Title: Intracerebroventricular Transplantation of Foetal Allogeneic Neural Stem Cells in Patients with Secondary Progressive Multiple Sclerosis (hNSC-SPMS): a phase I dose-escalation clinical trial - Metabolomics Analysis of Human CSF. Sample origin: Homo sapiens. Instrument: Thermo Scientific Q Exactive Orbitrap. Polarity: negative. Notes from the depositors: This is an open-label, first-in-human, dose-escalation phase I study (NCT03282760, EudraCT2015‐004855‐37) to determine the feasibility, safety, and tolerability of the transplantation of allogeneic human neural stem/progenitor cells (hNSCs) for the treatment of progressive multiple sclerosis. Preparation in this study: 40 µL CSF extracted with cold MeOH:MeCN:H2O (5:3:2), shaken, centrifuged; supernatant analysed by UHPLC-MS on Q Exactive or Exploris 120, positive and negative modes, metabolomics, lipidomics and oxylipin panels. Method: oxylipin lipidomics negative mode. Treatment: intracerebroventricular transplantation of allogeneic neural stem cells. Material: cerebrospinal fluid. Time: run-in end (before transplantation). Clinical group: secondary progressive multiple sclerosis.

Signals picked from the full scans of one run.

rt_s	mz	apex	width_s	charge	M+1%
224	208.9756	3.6e4	3	-	-
224	554.1247	3.0e4	2	-	-
224	316.0570	2.9e4	3	-	-
224	256.2361	2.8e4	6	-	-
224	207.1384	2.1e4	3	-	-
225	221.1544	1.7e5	2	1	11
225	361.1635	1.2e5	3	1	18
225	351.0346	1.0e5	4	1	23
225	220.1464	4.2e4	2	-	-
225	361.0633	3.3e4	2	-	-
225	279.1277	3.1e4	2	-	-
225	311.0629	3.0e4	3	-	-
225	455.2473	3.0e4	2	-	-
225	317.0543	2.9e4	2	-	-
225	353.0136	2.1e4	9	-	-
225	236.1052	2.4e5	2	1	13
225	405.0894	3.5e4	3	-	-
225	171.0655	3.3e4	30	-	-
225	431.2649	3.7e4	2	-	-
225	243.1238	2.1e4	28	-	-
226	223.3754	1.1e5	5	1	14
226	241.1807	7.9e4	46	-	-
226	309.0836	4.0e4	4	-	-
226	431.2286	2.7e4	3	-	-
226	413.1551	2.1e4	21	-	-
226	287.2227	1.9e4	14	-	-
226	705.3285	3.1e5	2	1	45
226	467.2650	7.2e4	2	-	-
226	237.0437	6.3e4	3	-	-
226	411.1581	5.6e4	49	-	-
226	253.0752	4.8e4	3	-	-
226	439.1527	3.6e4	22	-	-
226	695.3001	3.3e4	2	-	-
226	238.6771	3.1e4	9	-	-
226	225.3596	2.3e4	3	-	-
226	257.1758	3.0e5	2	1	16
226	115.9194	3.0e5	55	-	-
226	279.1579	6.1e4	2	-	-
226	116.9196	4.7e4	51	-	-
226	583.2564	3.5e4	2	-	-
226	253.1443	2.5e4	17	-	-
226	331.2492	2.3e4	3	-	-
227	445.2961	2.2e5	2	1	30
227	315.1812	3.9e4	6	-	-
227	513.2836	2.7e4	2	-	-
227	127.0385	2.4e4	8	-	-
227	393.2283	2.4e4	2	-	-
227	438.2134	2.1e4	2	-	-
228	187.1332	1.0e5	4	-	-
228	365.1947	2.0e4	2	-	-
228	343.2126	1.2e5	2	1	18
228	431.2198	3.3e4	2	-	-
228	341.2333	2.9e4	5	-	-
228	281.1758	2.0e4	7	-	-
229	211.0606	4.4e4	2	-	-
229	327.1638	3.9e4	3	-	-
229	391.2857	2.6e4	2	-	-
229	285.1344	1.5e5	3	1	15
229	448.3070	7.8e4	2	1	37
229	457.3326	5.5e4	2	-	-
229	431.2649	4.5e4	2	-	-
229	372.2391	3.9e4	2	-	-
229	249.1128	2.1e4	19	-	-
229	431.2290	2.0e4	5	-	-
230	761.3552	2.5e4	4	1	55
230	375.0246	2.8e5	3	1	26
230	394.2964	2.7e4	2	-	-
230	411.0012	2.5e4	3	-	-
230	299.1863	2.5e4	5	-	-
230	311.2229	4.2e4	10	-	-
231	431.0327	2.1e5	2	1	39
231	243.1965	1.0e5	3	1	17
231	425.0536	7.0e4	2	1	31
231	449.0434	4.9e4	2	1	36
231	365.0345	4.2e4	2	-	-
231	277.0335	4.0e4	3	-	-
231	269.1762	2.3e4	19	-	-
231	168.0188	2.4e5	2	1	7
231	195.0144	2.2e5	2	-	-
231	209.0666	2.1e5	3	-	-
231	483.9983	1.7e5	3	1	27
231	150.9878	1.6e5	2	-	-
231	224.0320	1.0e5	2	-	-
231	227.0040	9.2e4	3	-	-
231	137.0264	8.3e4	3	-	-
231	275.0365	8.1e4	3	-	-
231	387.9883	6.9e4	2	-	-
231	384.9499	6.8e4	2	-	-
231	211.0459	6.2e4	2	-	-
231	284.5607	6.0e4	2	-	-
231	384.9902	5.8e4	3	1	22
231	381.9502	5.7e4	2	-	-
231	285.5671	4.8e4	3	-	-
231	382.9491	4.8e4	2	-	-
231	238.6715	4.4e4	7	-	-
231	353.0406	4.4e4	2	-	-
231	289.0589	4.2e4	2	-	-
231	329.0915	3.9e4	2	-	-
231	495.2635	3.7e4	2	-	-
231	383.9501	3.4e4	2	-	-
231	495.2998	3.3e4	2	-	-
231	624.0497	3.1e4	2	1	43
231	226.9867	3.0e4	2	-	-
231	380.9492	2.8e4	3	-	-
231	227.2014	2.5e4	15	-	-
231	386.9523	2.2e4	2	-	-
231	210.0660	2.1e4	2	-	-
231	237.1497	2.1e4	3	-	-
231	213.0253	2.0e4	3	-	-
231	333.1381	2.5e5	2	1	16
231	323.1842	5.4e4	3	-	-
231	378.9513	3.5e4	2	-	-
231	284.5670	3.0e4	2	-	-
231	214.1527	2.1e4	28	-	-
232	317.0543	1.9e5	2	-	-
232	351.0346	8.8e4	3	1	22
232	318.0537	2.6e4	3	-	-
232	433.0120	2.5e4	13	-	-
232	316.0570	2.8e5	2	-	-
232	267.1239	1.8e5	2	1	12
232	201.1490	5.9e4	5	-	-
232	223.1335	4.3e4	2	-	-
232	289.1058	2.8e4	2	-	-
232	243.0178	2.8e4	3	-	-
232	444.0398	2.1e4	4	-	-
233	377.2579	4.0e4	2	-	-
233	585.2862	2.2e4	3	-	-
233	325.2019	2.0e4	10	-	-
233	241.1443	9.9e4	5	1	15
233	197.1540	4.1e4	4	-	-
233	501.0518	3.6e4	5	-	-
233	393.1050	2.2e4	5	-	-
233	573.3648	2.1e4	4	-	-
233	343.2966	2.0e4	2	-	-
234	357.0140	2.8e5	3	1	27
234	375.0245	2.7e5	4	1	32
234	285.1344	7.9e4	3	-	-
234	386.2914	4.1e4	2	-	-
234	411.0011	2.5e4	7	-	-
234	211.0606	8.3e4	2	-	-
234	311.0630	5.8e4	2	-	-
234	421.1565	5.2e4	2	-	-
234	487.2548	4.4e4	2	-	-
234	253.1809	2.2e4	9	-	-
234	181.1589	3.1e4	4	-	-
234	127.0382	2.1e4	4	-	-
235	302.0049	2.6e5	2	-	-
235	303.0025	1.8e5	2	-	-
235	427.0325	1.5e5	2	1	36
235	368.9933	9.7e4	2	-	-
235	437.0615	9.3e4	2	1	35
235	228.9658	8.7e4	2	-	-
235	225.1493	5.1e4	9	-	-
235	249.1492	5.1e4	2	-	-
235	481.0875	4.5e4	2	-	-
235	444.9960	2.7e4	1	-	-
235	343.0528	2.6e4	5	-	-
235	271.0132	2.5e4	2	-	-
235	347.0112	2.4e4	4	-	-
235	304.0020	2.0e4	1	-	-
235	151.0053	9.3e4	6	-	-
235	235.0073	4.7e4	2	-	-
236	150.9878	1.6e5	3	-	-
236	375.0599	9.9e4	3	1	21
236	150.0118	4.2e4	6	-	-
236	429.0473	3.9e4	2	-	-
236	295.1373	2.5e4	11	-	-
236	339.0020	2.2e4	2	-	-
236	447.0643	1.8e5	6	1	42
236	283.1552	1.7e5	2	1	16
236	224.0321	1.3e5	4	-	-
236	435.0822	1.1e5	2	1	34
236	479.1084	8.6e4	2	1	30
236	249.9781	4.5e4	9	-	-
236	417.0717	3.2e4	3	-	-
236	370.3181	2.7e4	3	-	-
236	355.0346	2.7e4	3	-	-
236	485.0196	2.3e4	2	-	-
236	284.9919	2.1e4	3	-	-
236	341.1792	2.0e4	4	-	-
236	282.9949	1.2e5	3	-	-
236	229.1441	7.1e4	4	-	-
236	335.0033	7.0e4	2	-	-
236	337.0003	4.0e4	2	-	-
236	303.0200	3.0e4	2	-	-
236	283.9938	2.6e4	1	-	-
237	527.0206	2.3e5	2	1	43
237	436.9698	6.8e4	2	1	30
237	223.3737	4.6e4	3	-	-
237	562.9973	2.9e4	2	-	-
237	311.1865	2.9e4	2	-	-
237	573.0265	2.2e4	2	-	-
237	357.2285	2.0e4	2	-	-
237	298.4850	2.0e4	2	-	-
237	271.1916	1.4e5	2	-	-
237	266.1035	8.6e4	2	-	-
237	571.1655	5.2e4	2	-	-
237	238.6728	2.8e4	4	-	-
237	529.2056	1.0e5	2	1	28
237	283.1916	5.8e4	4	-	-
